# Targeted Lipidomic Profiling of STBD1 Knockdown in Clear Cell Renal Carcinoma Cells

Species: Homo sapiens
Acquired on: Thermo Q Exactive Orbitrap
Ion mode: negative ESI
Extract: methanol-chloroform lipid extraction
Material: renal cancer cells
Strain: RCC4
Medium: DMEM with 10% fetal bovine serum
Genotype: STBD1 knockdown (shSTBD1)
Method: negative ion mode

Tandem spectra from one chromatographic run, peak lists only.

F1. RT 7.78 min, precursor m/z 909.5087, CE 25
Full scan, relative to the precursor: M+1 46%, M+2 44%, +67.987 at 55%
82.107:41 82.112:41 102.955:60 191.890:48 266.790:49 281.249:999 506.797:51 598.628:47 675.280:50 706.690:51 773.533:330 853.458:58

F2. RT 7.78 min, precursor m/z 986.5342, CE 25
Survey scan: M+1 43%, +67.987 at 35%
112.984:999 240.827:91 260.891:102 354.082:90 475.270:100 639.380:101

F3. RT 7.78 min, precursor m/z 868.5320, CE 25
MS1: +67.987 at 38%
80.071:79 112.112:81 112.984:999 136.997:72 202.260:87 398.131:96 487.105:84 645.782:84

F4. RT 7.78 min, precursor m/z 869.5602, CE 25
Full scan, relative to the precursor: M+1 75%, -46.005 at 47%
112.985:908 130.878:99 160.122:112 221.851:110 241.012:217 251.918:117 303.233:303 403.262:385 554.007:128 565.315:127 869.553:999

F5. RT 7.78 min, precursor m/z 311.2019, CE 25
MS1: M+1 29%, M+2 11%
90.118:59 105.127:48 129.025:58 146.960:66 149.097:130 174.955:758 228.824:50 270.920:54 311.199:999

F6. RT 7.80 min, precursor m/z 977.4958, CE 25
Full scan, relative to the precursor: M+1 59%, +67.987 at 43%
112.984:131 149.129:113 233.935:92 264.016:90 281.248:999 594.663:106 617.949:113 624.925:105 773.532:463

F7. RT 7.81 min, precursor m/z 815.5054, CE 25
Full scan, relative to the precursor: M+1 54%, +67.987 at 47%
242.731:129 255.232:814 281.249:999 512.141:145 635.138:154 678.254:141 747.517:650 769.273:131

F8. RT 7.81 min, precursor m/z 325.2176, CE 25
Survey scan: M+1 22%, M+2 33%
97.475:131 97.481:127 145.471:56 151.270:60 156.242:60 308.230:64 325.218:999

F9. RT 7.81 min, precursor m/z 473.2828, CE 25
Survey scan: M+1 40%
87.972:98 99.984:80 265.878:79 361.341:86 385.885:86 432.471:79 457.687:79 473.284:999

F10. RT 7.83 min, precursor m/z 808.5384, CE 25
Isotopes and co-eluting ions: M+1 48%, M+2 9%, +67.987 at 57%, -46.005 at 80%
78.957:26 152.995:147 229.092:21 241.217:374 283.265:99 288.259:32 288.293:949 301.218:34 377.208:55 419.257:77 437.265:32 451.249:25 469.259:46 721.478:47 740.547:999

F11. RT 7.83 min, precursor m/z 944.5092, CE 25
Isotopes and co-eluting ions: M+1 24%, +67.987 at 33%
86.889:40 112.984:133 152.995:49 241.216:272 288.293:560 332.833:44 740.546:999

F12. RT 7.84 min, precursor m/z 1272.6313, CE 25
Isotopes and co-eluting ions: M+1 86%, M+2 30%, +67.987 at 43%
112.984:999 248.961:282 259.752:235 338.003:216 357.751:215 580.806:681 580.893:267 614.105:191 705.984:224 738.464:193 1022.656:282 1044.630:296 1261.321:248

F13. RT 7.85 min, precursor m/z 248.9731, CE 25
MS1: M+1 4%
112.984:13 248.973:999

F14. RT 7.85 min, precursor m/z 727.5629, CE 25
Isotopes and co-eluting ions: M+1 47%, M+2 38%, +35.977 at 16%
96.133:194 164.053:175 230.075:200 298.919:183 529.533:227 691.585:392 727.560:999

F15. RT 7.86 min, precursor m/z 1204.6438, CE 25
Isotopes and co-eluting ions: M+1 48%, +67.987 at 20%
112.984:999 143.034:141 145.916:130 166.043:132 179.056:212 391.250:152 602.200:160 698.547:156 803.589:164 1022.649:473 1043.287:182

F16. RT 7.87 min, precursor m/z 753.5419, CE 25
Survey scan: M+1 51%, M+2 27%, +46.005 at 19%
78.957:231 96.967:78 115.068:75 152.995:566 241.217:999 288.293:466 377.210:772 395.222:401 424.285:130 666.510:904 753.535:240

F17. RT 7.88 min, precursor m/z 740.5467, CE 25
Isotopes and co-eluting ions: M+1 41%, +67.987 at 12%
152.995:85 171.006:27 241.217:370 288.293:999 377.210:34 451.247:24 469.258:37 740.546:463

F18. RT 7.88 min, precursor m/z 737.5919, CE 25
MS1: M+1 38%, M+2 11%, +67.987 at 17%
85.027:28 89.023:376 101.023:410 113.023:209 119.034:249 131.034:30 140.010:29 143.034:74 161.045:55 179.055:83 241.217:110 255.233:184 256.236:115 257.227:61 266.249:68 301.217:189 302.221:209 499.518:30 529.454:38 529.533:840 682.455:29 691.586:999

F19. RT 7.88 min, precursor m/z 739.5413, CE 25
152.995:97 171.006:30 241.217:361 287.286:999 377.210:28 469.256:39 531.539:22 693.594:50 739.540:469

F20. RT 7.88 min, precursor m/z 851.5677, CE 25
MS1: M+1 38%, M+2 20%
100.932:375 115.919:830 158.975:999 168.042:53 193.933:48 233.095:54 281.249:230 282.253:157 301.217:231 302.221:219 316.250:68 624.543:53 791.537:210 812.769:65

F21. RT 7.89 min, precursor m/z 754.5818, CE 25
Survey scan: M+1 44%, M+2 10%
78.957:269 152.995:714 173.851:194 241.217:774 242.219:416 377.210:330 378.212:476 451.669:247 468.730:243 594.526:239 656.671:245 667.511:999

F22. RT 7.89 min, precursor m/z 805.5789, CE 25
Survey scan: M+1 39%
86.929:72 89.898:68 112.984:999 127.049:67 200.193:66 230.047:66 255.234:121 301.217:151 302.222:120 554.768:82

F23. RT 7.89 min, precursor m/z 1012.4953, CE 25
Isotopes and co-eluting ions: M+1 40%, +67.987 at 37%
75.940:46 112.984:209 117.946:54 241.219:111 254.103:58 288.293:339 310.953:118 339.129:52 546.876:57 740.546:999 808.524:76

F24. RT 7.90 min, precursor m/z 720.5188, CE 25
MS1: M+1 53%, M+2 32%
105.911:277 293.342:301 684.544:509 720.513:999

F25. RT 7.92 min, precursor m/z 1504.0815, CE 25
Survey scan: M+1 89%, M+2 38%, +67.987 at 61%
97.479:218 154.001:129 241.217:270 277.183:121 288.292:999 580.979:220 581.065:274 740.544:924 926.424:139

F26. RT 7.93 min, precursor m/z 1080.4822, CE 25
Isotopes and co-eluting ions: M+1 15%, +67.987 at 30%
110.112:149 112.984:442 241.217:222 266.992:161 288.293:285 310.953:169 512.301:132 672.706:144 740.547:999

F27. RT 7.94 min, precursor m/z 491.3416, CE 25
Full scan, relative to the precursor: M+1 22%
301.872:92 334.410:100 433.262:999 440.332:99

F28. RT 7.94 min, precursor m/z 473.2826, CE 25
124.080:44 204.044:49 261.995:50 262.198:51 473.282:999

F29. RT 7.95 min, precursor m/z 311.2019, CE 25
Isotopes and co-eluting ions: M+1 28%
149.096:222 174.955:448 197.971:63 216.848:61 248.312:60 299.735:60 311.199:999

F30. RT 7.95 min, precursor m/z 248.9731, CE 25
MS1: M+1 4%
112.984:10 248.973:999

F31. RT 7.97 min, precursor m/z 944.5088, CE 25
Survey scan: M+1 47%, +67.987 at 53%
112.984:215 152.995:57 186.936:57 200.969:63 241.217:230 288.293:578 310.952:68 361.014:70 740.547:999

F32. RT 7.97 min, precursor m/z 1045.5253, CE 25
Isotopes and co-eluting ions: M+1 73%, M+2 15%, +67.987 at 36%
118.134:128 164.852:169 241.012:220 257.304:117 281.248:152 283.263:224 305.741:129 327.097:129 327.232:193 407.960:131 472.353:118 489.043:149 773.529:223 909.552:999 1011.880:146

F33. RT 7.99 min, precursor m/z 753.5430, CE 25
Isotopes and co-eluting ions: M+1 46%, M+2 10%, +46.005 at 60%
78.957:142 99.036:124 111.090:134 152.995:507 163.182:146 224.160:138 241.217:999 288.293:296 377.212:759 395.220:184 595.627:145 666.510:830 753.543:276

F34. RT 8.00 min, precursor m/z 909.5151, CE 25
78.957:107 101.064:128 152.995:304 223.001:166 229.197:39 240.987:55 241.012:999 259.022:58 281.249:224 283.244:93 283.266:856 297.040:137 315.051:45 327.233:585 331.712:33 419.257:414 437.267:50 463.228:39 581.311:424 599.321:124 625.281:51 773.529:159

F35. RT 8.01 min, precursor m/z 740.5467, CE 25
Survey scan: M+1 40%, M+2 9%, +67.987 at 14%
152.995:87 171.005:23 241.217:371 287.287:20 288.293:999 377.210:35 451.246:25 469.257:44 740.547:495

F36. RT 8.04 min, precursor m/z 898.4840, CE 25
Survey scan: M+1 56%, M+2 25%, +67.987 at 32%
281.248:512 301.218:999 484.555:183 754.039:155 762.506:648

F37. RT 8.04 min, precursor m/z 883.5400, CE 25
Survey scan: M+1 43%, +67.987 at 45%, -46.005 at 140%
112.984:999 180.973:63 599.321:20 687.547:131

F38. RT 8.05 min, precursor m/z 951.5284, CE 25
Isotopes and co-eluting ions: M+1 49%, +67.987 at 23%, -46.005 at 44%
112.984:999 180.973:74 248.961:71 327.245:20 687.547:25 713.221:22

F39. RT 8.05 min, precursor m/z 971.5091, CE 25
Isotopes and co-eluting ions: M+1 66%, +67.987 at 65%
241.011:112 255.233:152 281.248:195 417.241:110 427.181:58 482.995:52 516.829:57 556.051:65 579.292:65 594.388:52 648.442:64 835.535:999 881.463:71

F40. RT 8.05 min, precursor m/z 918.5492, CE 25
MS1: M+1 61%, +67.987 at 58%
97.474:116 97.481:226 112.984:999 113.731:59

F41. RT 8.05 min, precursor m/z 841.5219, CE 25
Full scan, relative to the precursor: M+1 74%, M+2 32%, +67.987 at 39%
103.906:68 259.101:71 281.248:999 464.345:72 480.310:66 649.104:66 773.535:681 836.582:76

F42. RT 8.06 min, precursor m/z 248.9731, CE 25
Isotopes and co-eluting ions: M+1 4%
112.984:7 248.973:999

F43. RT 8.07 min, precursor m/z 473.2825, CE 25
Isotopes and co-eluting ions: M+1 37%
119.904:30 363.243:28 400.285:28 401.351:32 473.282:999

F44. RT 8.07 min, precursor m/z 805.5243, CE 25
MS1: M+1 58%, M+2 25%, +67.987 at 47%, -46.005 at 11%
75.017:36 102.956:999 122.949:41 687.545:194 700.690:36

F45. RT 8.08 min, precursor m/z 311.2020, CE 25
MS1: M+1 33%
114.939:42 149.096:176 174.955:255 311.200:999

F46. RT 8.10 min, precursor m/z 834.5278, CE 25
78.958:180 108.862:29 152.995:425 215.063:23 217.255:24 222.038:26 230.096:38 283.265:999 327.233:163 419.257:559 437.267:215 463.226:56 673.377:33 734.329:25 747.497:351 834.520:66

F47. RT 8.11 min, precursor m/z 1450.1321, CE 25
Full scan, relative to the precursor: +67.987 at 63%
168.043:69 377.809:25 687.544:999 747.563:23

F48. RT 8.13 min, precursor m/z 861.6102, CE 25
78.958:56 89.023:65 96.968:22 101.023:61 113.023:41 113.905:23 115.919:32 119.034:32 152.995:145 158.975:48 179.056:22 223.001:128 241.012:530 259.023:33 281.249:999 297.038:75 315.048:21 417.241:276 537.509:26 579.294:259 597.305:46 699.560:24

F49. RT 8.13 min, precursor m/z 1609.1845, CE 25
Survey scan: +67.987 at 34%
97.476:587 157.715:112 161.948:111 230.068:158 244.110:125 294.039:129 381.966:118 687.545:999 688.547:821 860.612:149 861.610:222

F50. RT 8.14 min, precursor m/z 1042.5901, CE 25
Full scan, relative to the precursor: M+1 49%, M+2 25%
112.984:999 167.932:115 306.904:110 377.126:109 446.480:126 454.924:117 860.605:188 979.720:158

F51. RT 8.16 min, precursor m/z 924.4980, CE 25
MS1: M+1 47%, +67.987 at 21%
123.034:107 152.995:382 262.010:121 283.265:538 327.232:168 419.258:309 439.510:123 546.279:387 590.255:111 856.512:999 924.498:338

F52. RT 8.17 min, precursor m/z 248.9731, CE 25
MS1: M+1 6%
112.984:10 248.973:999

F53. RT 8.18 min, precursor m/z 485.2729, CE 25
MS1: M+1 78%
94.993:22 100.932:262 113.840:21 115.919:785 116.927:999 479.952:21 485.274:308

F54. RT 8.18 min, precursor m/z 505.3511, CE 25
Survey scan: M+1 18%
215.271:107 294.229:108 328.828:104 377.417:129 505.350:999

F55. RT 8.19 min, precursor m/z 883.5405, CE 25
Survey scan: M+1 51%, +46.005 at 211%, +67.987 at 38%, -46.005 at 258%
112.984:999 138.096:40 168.042:40 180.972:73 203.828:38 249.739:34 275.710:36 543.772:46 594.403:46 687.540:99

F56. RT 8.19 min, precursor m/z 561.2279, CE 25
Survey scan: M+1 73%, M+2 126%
112.143:78 158.008:79 160.892:219 176.887:118 473.141:76 529.239:999

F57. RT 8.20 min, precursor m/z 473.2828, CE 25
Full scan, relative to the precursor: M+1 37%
119.047:15 134.116:14 226.273:14 278.285:15 345.113:14 473.282:999

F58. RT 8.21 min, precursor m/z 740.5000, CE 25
152.995:92 165.090:25 168.042:56 227.202:316 241.217:376 255.233:372 288.260:39 288.293:999 377.208:34 438.680:24 534.535:26 616.043:25 688.545:79 690.507:232

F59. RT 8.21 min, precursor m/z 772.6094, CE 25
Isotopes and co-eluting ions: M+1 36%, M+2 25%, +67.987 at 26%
78.957:59 168.042:133 650.755:23 722.616:999

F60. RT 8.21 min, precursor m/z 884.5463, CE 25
112.984:999 246.090:121 258.257:120 457.499:157 550.042:126 672.147:122 860.349:140 875.133:141

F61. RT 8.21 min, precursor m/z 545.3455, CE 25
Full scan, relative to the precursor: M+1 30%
97.025:162 160.891:999 229.255:182 472.878:193

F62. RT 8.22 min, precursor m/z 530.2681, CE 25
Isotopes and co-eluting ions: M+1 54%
111.852:655 115.919:999 288.088:626 333.370:733

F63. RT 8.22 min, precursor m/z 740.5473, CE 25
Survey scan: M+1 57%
152.995:133 227.201:398 241.217:451 255.233:407 288.293:999 392.411:52 472.655:48 621.157:62 637.009:60 688.541:58 690.508:217 740.548:507
